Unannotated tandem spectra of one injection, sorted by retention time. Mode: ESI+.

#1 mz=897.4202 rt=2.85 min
S [over 50%]: [407.2237,897.4213]
M [15 to 50%]: [215.1354,408.2310,477.2158,492.1950,500.2151,588.2427]
W [up to 15%]: [145.9722,252.0636]

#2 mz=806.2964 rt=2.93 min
S [over 50%]: [708.3165,709.3195,806.2949]
M [15 to 50%]: [187.0956,240.1255,294.1724,415.1461,678.3011]
W [up to 15%]: [129.0856,685.3200]

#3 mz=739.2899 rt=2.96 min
S [over 50%]: [276.1284,277.1075,294.1347,446.1455]
M [15 to 50%]: [240.0838,410.1241,428.1337,463.1688,557.1963,574.2068]

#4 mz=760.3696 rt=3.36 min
S [over 50%]: [185.0784,415.2509]
M [15 to 50%]: [254.1069,266.1398,284.1502,416.2527,512.1891,593.2532,611.2640,760.3614]

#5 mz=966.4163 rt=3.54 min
S [over 50%]: [640.2911]
M [15 to 50%]: [541.2248,641.2963,642.2969,738.2657,739.2614]
W [up to 15%]: [229.1431,538.2897,612.2982,966.4172]

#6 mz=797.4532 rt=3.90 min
S [over 50%]: [407.2198]
M [15 to 50%]: [201.1118,229.1454,408.2258,504.2735,601.3344,602.3448,698.3859,699.3683,797.4517]

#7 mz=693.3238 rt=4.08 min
S [over 50%]: [302.1429]
M [15 to 50%]: [293.1059,303.1472]
W [up to 15%]: [136.0594,197.1204,205.0889,265.1088,294.1129,330.1573,401.2117]

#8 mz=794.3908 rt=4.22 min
S [over 50%]: [229.1448]
W [up to 15%]: [150.0405,215.0481,230.1498,279.1263,314.2055,357.1700,445.0632,539.7405,791.3514]

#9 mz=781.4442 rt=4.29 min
S [over 50%]: [229.1455]
M [15 to 50%]: [211.1303,230.1482,241.1114,496.3114,536.3208,553.2961,554.3044,781.4428]
W [up to 15%]: [268.1591]

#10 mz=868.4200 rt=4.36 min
S [over 50%]: [302.1442,468.2036]
M [15 to 50%]: [159.0833,184.1204,303.1461,343.1635,469.2092,567.2688,568.2754,868.4114]

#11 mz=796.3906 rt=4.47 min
S [over 50%]: [229.1449,437.1992]
M [15 to 50%]: [197.1183,213.0766,344.1230,492.2346]
W [up to 15%]: [110.0560,486.2292,493.2437,572.2755]

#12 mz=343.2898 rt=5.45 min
S [over 50%]: [240.2217]
M [15 to 50%]: [105.0498,183.1560,241.2229]
W [up to 15%]: [56.9951,156.0712,205.0422,212.1889,236.8811,240.1849]

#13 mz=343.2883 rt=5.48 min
S [over 50%]: [240.2226]
M [15 to 50%]: [183.1694,241.2277]
W [up to 15%]: [95.0651,96.0679,100.0249,109.0885,116.9908,163.0726,197.0873]

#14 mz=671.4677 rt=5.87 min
S [over 50%]: [129.0878,186.1121,566.4265,567.4308,671.4604]
M [15 to 50%]: [453.3409,454.3396,538.4376,548.4088,549.4178]

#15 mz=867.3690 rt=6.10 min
S [over 50%]: [453.1651]
M [15 to 50%]: [454.1659]
W [up to 15%]: [120.0644,243.1363,432.1862,437.1854,455.1674,506.2681,580.3111,593.8408]

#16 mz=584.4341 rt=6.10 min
S [over 50%]: [437.1906]
M [15 to 50%]: [129.0876,187.1161,438.1996]
W [up to 15%]: [130.1156,186.1117,271.1802,371.2868,414.4280,435.3286]

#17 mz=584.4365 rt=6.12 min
S [over 50%]: [437.1862]
M [15 to 50%]: [124.9585,134.9887,140.0549,169.0824,194.9443,316.8967,438.1960,439.1825,468.1447]

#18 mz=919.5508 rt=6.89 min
S [over 50%]: [482.2602,482.3598]
M [15 to 50%]: [339.2813,480.3078,483.2623,483.3622]
W [up to 15%]: [229.0589,438.2941,439.3046,481.2996]

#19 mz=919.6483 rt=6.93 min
S [over 50%]: [482.3562]
M [15 to 50%]: [104.0906,483.3597,504.3358]
W [up to 15%]: [480.3396,482.2601,483.2661,484.3588,505.3380,545.3493]

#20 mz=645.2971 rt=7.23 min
S [over 50%]: [465.2344]
M [15 to 50%]: [286.9849,321.2572,435.2166,466.2353,471.3068,528.3423,645.2896]
W [up to 15%]: [104.9765,296.0050]

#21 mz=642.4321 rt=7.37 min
S [over 50%]: [301.1340,364.2787]
M [15 to 50%]: [133.0718,343.2224,365.2789,367.3077,465.2261]
W [up to 15%]: [176.1085,195.1024,349.0564]

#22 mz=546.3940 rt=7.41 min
S [over 50%]: [487.2780]
M [15 to 50%]: [104.0893,134.9874,165.0784,176.0532,207.9893,291.2254,341.3030,488.2790]
W [up to 15%]: [423.1911]

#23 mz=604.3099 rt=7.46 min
S [over 50%]: [487.2776,546.3500]
M [15 to 50%]: [104.0905,180.0776,341.3006,488.2822,547.3477]
W [up to 15%]: [261.0352,342.2963,518.2177]

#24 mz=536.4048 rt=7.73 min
S [over 50%]: [184.0618,536.3989]
M [15 to 50%]: [86.0764,104.0904,105.0921,124.9819,185.0662,341.2947]
W [up to 15%]: [451.3006,475.8279]

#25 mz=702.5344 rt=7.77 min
S [over 50%]: [184.0623,343.2162]
M [15 to 50%]: [133.0485,164.0694,344.2205,441.2803,503.3090,558.3888,664.4637]
W [up to 15%]: [282.2749]

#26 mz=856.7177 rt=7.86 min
S [over 50%]: [184.0610]
W [up to 15%]: [104.0922,183.8966,254.8585,442.2536,498.2399,558.3831,624.8764,713.1488,787.4697]

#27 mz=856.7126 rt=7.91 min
S [over 50%]: [184.0625]
M [15 to 50%]: [185.0688,725.5641]
W [up to 15%]: [165.1508,180.0535,226.0210,264.9245,265.1090,377.1977,856.7137]

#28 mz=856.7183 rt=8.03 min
S [over 50%]: [184.0627]
M [15 to 50%]: [185.0675,666.4904,742.5602,846.4805]
W [up to 15%]: [104.0894,318.0696,347.1896,459.2074,856.7092]

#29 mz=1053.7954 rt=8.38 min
S [over 50%]: [725.5518]
M [15 to 50%]: [184.0601,726.5508]
W [up to 15%]: [492.1308,635.9670,667.4894,725.0738,792.5879,903.9701,995.7264]

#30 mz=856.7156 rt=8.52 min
S [over 50%]: [184.0617]
M [15 to 50%]: [856.7154]
W [up to 15%]: [86.0776,132.0253,146.9681,185.0656,244.8692,519.2590,748.5298,852.6928]

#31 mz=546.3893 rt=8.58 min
S [over 50%]: [374.3761,375.3790]
M [15 to 50%]: [81.0532,180.1629,392.3844]
W [up to 15%]: [119.0687,262.2423,317.1443,376.3811,546.3854]

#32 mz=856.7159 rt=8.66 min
S [over 50%]: [184.0615]
M [15 to 50%]: [856.7154]
W [up to 15%]: [63.0211,140.0596,157.9221,184.1004,185.0655,375.2238,577.5133,584.4016]

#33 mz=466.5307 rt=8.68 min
S [over 50%]: [466.5276]
M [15 to 50%]: [242.2751]
W [up to 15%]: [156.0264,176.0583,179.1055,270.3099,291.2561,321.2854,349.2419,463.4503]

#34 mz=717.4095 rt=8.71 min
S [over 50%]: [184.0611]
M [15 to 50%]: [159.0634,473.1855,717.4064]
W [up to 15%]: [149.1165,266.8923,325.1958,339.2852,439.2238,576.5266]

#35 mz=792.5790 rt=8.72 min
S [over 50%]: [184.0617,605.5493]
M [15 to 50%]: [606.5488,733.5135,734.5064,735.5265,792.5897]
W [up to 15%]: [86.0769,265.2418,603.5249]

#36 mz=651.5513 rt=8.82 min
S [over 50%]: [337.2660,339.2819]
W [up to 15%]: [337.0972,338.2688,340.2821,341.2848]

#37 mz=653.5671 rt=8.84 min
S [over 50%]: [337.2645,339.2809]
M [15 to 50%]: [338.2681,340.2834]
W [up to 15%]: [184.0396,236.8843,335.1328,337.0992,337.3137,339.7010]

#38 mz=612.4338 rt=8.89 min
S [over 50%]: [553.3605]
M [15 to 50%]: [104.0894,554.3630,555.3684,612.4341]
W [up to 15%]: [104.0051,146.9681,277.2970,301.2046,553.4509]

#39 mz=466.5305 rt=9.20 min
S [over 50%]: [466.5278]
M [15 to 50%]: [341.2977]
W [up to 15%]: [98.9689,134.9944,154.9985,199.0993,203.1253,209.0931,211.0843,215.9851]

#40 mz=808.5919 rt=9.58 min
S [over 50%]: [184.0630]
M [15 to 50%]: [134.0021,178.0826,195.8394,207.9902,240.2347,361.2738,749.5128]
W [up to 15%]: [86.0786,676.6752]

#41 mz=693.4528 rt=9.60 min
S [over 50%]: [329.2343,693.4516]
M [15 to 50%]: [115.0635,184.0639,367.3102,437.2072,505.3506,691.5146]
W [up to 15%]: [133.0715,347.2468]

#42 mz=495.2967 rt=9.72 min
S [over 50%]: [495.2954]
W [up to 15%]: [156.8643,179.0251,184.8790,242.9655,268.2903,360.1929,412.3782,437.3379,493.5400]

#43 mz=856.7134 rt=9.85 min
S [over 50%]: [184.0612]
W [up to 15%]: [184.0923,185.0649,233.0144,265.1610,352.9039,430.9103,502.3130,568.7471,856.7104]

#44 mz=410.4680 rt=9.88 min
S [over 50%]: [410.4679]
W [up to 15%]: [80.9378,172.0717,176.9989,186.2069,194.0487,242.2785,285.0842,306.2367,312.1301]

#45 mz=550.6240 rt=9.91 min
S [over 50%]: [550.6223]
M [15 to 50%]: [82.9265,90.9577,133.0231,151.9926,154.0411,295.1403,295.8887,297.3301,548.6039]

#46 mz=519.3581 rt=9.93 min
S [over 50%]: [91.0355,120.0653,160.0251,206.0582,310.8317,326.2786]
M [15 to 50%]: [132.0846,267.0759,282.3114,309.2565]

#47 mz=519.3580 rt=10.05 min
S [over 50%]: [100.0945,120.0643,184.8767,206.0551,309.2739,326.2825,327.2815,370.3394,416.3528,519.3557]

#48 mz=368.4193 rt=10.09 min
S [over 50%]: [368.4202]
M [15 to 50%]: [324.3212]
W [up to 15%]: [105.0579,168.0272,184.8805,213.0990,230.1269,240.0769,254.1447,260.1121]

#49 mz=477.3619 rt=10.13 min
S [over 50%]: [105.0580,109.0820,149.0170,200.1244,264.8534,307.2009,314.1809,337.0972,475.2961,475.4119]

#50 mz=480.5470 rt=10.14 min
S [over 50%]: [480.5462]
W [up to 15%]: [169.9449,184.8780,226.2092,270.3165,309.1586,326.2886,337.0963,382.3605,453.1940]

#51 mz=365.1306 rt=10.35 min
S [over 50%]: [90.9597,95.0670,120.9725,125.0541,183.0539,193.9601,194.1152,213.0791,284.2960,363.1749]

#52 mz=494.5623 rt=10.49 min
S [over 50%]: [494.5620]
W [up to 15%]: [167.9864,180.9914,184.8777,230.1376,243.2731,251.0376,270.3073,363.1674,492.5741]

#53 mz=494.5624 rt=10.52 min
S [over 50%]: [494.5610]
W [up to 15%]: [85.0824,131.9956,146.9998,162.0410,184.9604,243.1518,253.0432,437.2430,478.5374]

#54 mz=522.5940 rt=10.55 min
S [over 50%]: [522.5920]
M [15 to 50%]: [254.2774,370.4108]
W [up to 15%]: [143.0045,181.9315,184.8715,255.0113,282.2787,333.9008,506.5418]

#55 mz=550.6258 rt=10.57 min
S [over 50%]: [550.6233]
M [15 to 50%]: [548.6070]
W [up to 15%]: [133.0693,151.0164,158.9559,162.9815,184.8775,295.2501,505.2719,535.5614]

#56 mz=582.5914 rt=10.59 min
S [over 50%]: [282.2717]
M [15 to 50%]: [192.1041,247.2018,268.0566,281.2876,283.2729,299.2964,470.3972,537.5321,559.3569]

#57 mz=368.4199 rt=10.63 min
S [over 50%]: [368.4182]
W [up to 15%]: [147.0506,158.9508,172.0796,175.0222,184.8754,227.1135,244.1295,252.8759,324.3246]

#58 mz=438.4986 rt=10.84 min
S [over 50%]: [438.4999]
W [up to 15%]: [134.9862,175.0204,176.0547,186.2174,214.9896,216.0958,230.2063,319.6554,333.1955]

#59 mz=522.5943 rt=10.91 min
S [over 50%]: [522.5909]
M [15 to 50%]: [158.9530,282.3040,283.3078]
W [up to 15%]: [103.9908,104.9907,162.9827,184.9738,270.3120,282.3330]

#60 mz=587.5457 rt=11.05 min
S [over 50%]: [587.5440]
W [up to 15%]: [90.9579,127.0943,148.0211,158.9454,190.0016,216.9121,218.9164,226.9381,241.1346]

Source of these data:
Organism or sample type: Homo sapiens
Mass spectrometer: maXis
Study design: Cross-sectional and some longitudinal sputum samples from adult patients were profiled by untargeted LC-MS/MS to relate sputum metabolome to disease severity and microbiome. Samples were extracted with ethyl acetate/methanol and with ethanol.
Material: sputum
Method: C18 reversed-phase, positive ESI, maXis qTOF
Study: Cross Sectional CF Sputum Samples
